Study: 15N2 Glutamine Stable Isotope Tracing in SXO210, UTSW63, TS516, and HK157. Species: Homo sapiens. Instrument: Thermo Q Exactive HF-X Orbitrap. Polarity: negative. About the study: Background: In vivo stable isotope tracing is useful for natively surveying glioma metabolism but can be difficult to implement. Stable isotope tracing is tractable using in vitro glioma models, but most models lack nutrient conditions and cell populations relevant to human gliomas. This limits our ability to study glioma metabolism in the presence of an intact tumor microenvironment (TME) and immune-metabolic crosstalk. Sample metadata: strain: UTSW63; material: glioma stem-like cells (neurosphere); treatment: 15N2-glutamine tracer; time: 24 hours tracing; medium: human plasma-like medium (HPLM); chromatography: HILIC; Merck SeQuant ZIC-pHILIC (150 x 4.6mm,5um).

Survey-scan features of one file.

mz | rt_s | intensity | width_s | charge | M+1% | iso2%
71.014 | 128 | 5.2e4 | 59 | - | - | -
135.045 | 128 | 4.1e4 | 21 | - | - | -
134.996 | 129 | 9.9e4 | 17 | - | - | -
199.951 | 129 | 4.4e4 | 10 | - | - | -
114.980 | 129 | 3.2e4 | 9 | - | - | -
72.009 | 130 | 1.7e5 | 32 | - | - | -
122.967 | 130 | 3.8e4 | 12 | - | - | -
303.027 | 130 | 3.6e4 | 7 | - | - | -
144.975 | 130 | 3.4e4 | 8 | - | - | -
224.021 | 131 | 5.1e5 | 256 | - | - | -
169.030 | 131 | 1.1e5 | 45 | - | - | -
73.041 | 131 | 7.4e4 | 43 | - | - | -
385.112 | 131 | 5.3e4 | 58 | - | - | -
220.944 | 131 | 4.7e4 | 9 | - | - | -
367.033 | 131 | 3.0e4 | 15 | - | - | -
790.559 | 131 | 3.0e4 | 16 | - | - | -
171.012 | 132 | 4.3e5 | 27 | - | - | -
115.003 | 132 | 4.8e4 | 19 | - | - | -
117.055 | 132 | 4.5e4 | 16 | - | - | -
193.015 | 132 | 3.7e4 | 40 | - | - | -
141.048 | 132 | 3.5e4 | 48 | - | - | -
136.012 | 133 | 3.9e4 | 9 | - | - | -
109.006 | 135 | 1.2e5 | 9 | - | - | -
165.041 | 135 | 4.6e4 | 53 | - | - | -
161.018 | 135 | 3.9e4 | 14 | - | - | -
222.015 | 135 | 3.0e4 | 12 | - | - | -
116.959 | 136 | 6.0e4 | 34 | - | - | -
240.016 | 136 | 4.3e4 | 70 | - | - | -
384.986 | 136 | 4.2e4 | 23 | - | - | -
194.020 | 136 | 3.9e4 | 43 | - | - | -
80.012 | 136 | 3.7e4 | 15 | - | - | -
261.029 | 138 | 4.8e4 | 69 | - | - | -
271.105 | 138 | 3.4e4 | 21 | - | - | -
303.027 | 138 | 3.1e4 | 14 | - | - | -
160.015 | 139 | 2.0e5 | 10 | - | - | -
182.521 | 139 | 8.2e4 | 15 | - | - | -
321.027 | 139 | 6.3e4 | 59 | - | - | -
174.964 | 139 | 5.7e4 | 14 | - | - | -
887.566 | 140 | 6.0e4 | 28 | - | - | -
101.042 | 140 | 5.0e4 | 38 | - | - | -
168.993 | 140 | 4.5e4 | 16 | - | - | -
113.952 | 140 | 4.0e4 | 64 | - | - | -
170.019 | 140 | 3.3e4 | 21 | - | - | -
124.991 | 140 | 3.1e4 | 13 | - | - | -
230.916 | 140 | 3.0e4 | 6 | - | - | -
212.016 | 142 | 9.1e4 | 12 | - | - | -
123.020 | 143 | 4.4e4 | 9 | - | - | -
142.996 | 143 | 3.4e4 | 12 | - | - | -
94.998 | 144 | 1.5e5 | 11 | - | - | -
172.929 | 144 | 1.3e5 | 100 | - | - | -
212.027 | 144 | 8.5e4 | 30 | - | - | -
160.949 | 144 | 7.4e4 | 85 | - | - | -
73.018 | 144 | 5.3e4 | 19 | - | - | -
223.100 | 144 | 4.6e4 | 22 | - | - | -
80.012 | 144 | 4.5e4 | 20 | - | - | -
143.991 | 144 | 4.3e4 | 23 | - | - | -
163.972 | 144 | 4.1e4 | 16 | - | - | -
182.964 | 144 | 3.5e4 | 20 | - | - | -
178.963 | 145 | 5.4e4 | 15 | - | - | -
184.984 | 145 | 3.8e4 | 9 | - | - | -
127.076 | 145 | 3.3e4 | 16 | - | - | -
137.918 | 145 | 3.2e4 | 18 | - | - | -
100.961 | 146 | 3.1e5 | 11 | - | - | -
105.017 | 146 | 5.5e4 | 16 | - | - | -
172.015 | 146 | 5.1e4 | 22 | - | - | -
122.967 | 146 | 4.2e4 | 22 | - | - | -
158.126 | 146 | 4.1e4 | 13 | - | - | -
230.045 | 146 | 4.0e4 | 43 | - | - | -
103.040 | 146 | 3.4e4 | 12 | - | - | -
74.962 | 147 | 6.3e4 | 32 | - | - | -
125.035 | 147 | 4.6e4 | 34 | - | - | -
144.975 | 147 | 4.2e4 | 20 | - | - | -
135.045 | 147 | 3.4e4 | 5 | - | - | -
125.003 | 149 | 4.9e4 | 16 | - | - | -
144.002 | 149 | 4.4e4 | 9 | - | - | -
174.921 | 149 | 3.4e4 | 11 | - | - | -
113.061 | 149 | 3.3e4 | 41 | - | - | -
134.007 | 150 | 4.9e4 | 19 | - | - | -
238.900 | 150 | 4.2e4 | 22 | - | - | -
137.035 | 150 | 3.8e4 | 28 | - | - | -
261.016 | 150 | 3.6e4 | 7 | - | - | -
159.066 | 150 | 3.0e4 | 20 | - | - | -
76.982 | 150 | 3.0e4 | 15 | - | - | -
188.939 | 151 | 6.0e4 | 89 | - | - | -
180.952 | 151 | 4.9e4 | 91 | - | - | -
213.186 | 151 | 4.6e4 | 50 | - | - | -
204.970 | 151 | 4.5e4 | 35 | - | - | -
163.076 | 151 | 4.3e4 | 22 | - | - | -
313.078 | 151 | 4.1e4 | 20 | - | - | -
292.891 | 151 | 3.9e4 | 21 | - | - | -
177.983 | 151 | 3.5e4 | 37 | - | - | -
183.004 | 152 | 4.5e4 | 13 | - | - | -
141.937 | 152 | 4.0e4 | 12 | - | - | -
323.043 | 152 | 3.1e4 | 13 | - | - | -
96.977 | 153 | 2.3e5 | 14 | - | - | -
211.963 | 153 | 1.6e5 | 32 | - | - | -
140.986 | 153 | 4.4e4 | 20 | - | - | -
94.985 | 153 | 3.0e4 | 9 | - | - | -
123.020 | 153 | 3.0e4 | 16 | - | - | -
349.022 | 154 | 6.0e4 | 89 | - | - | -
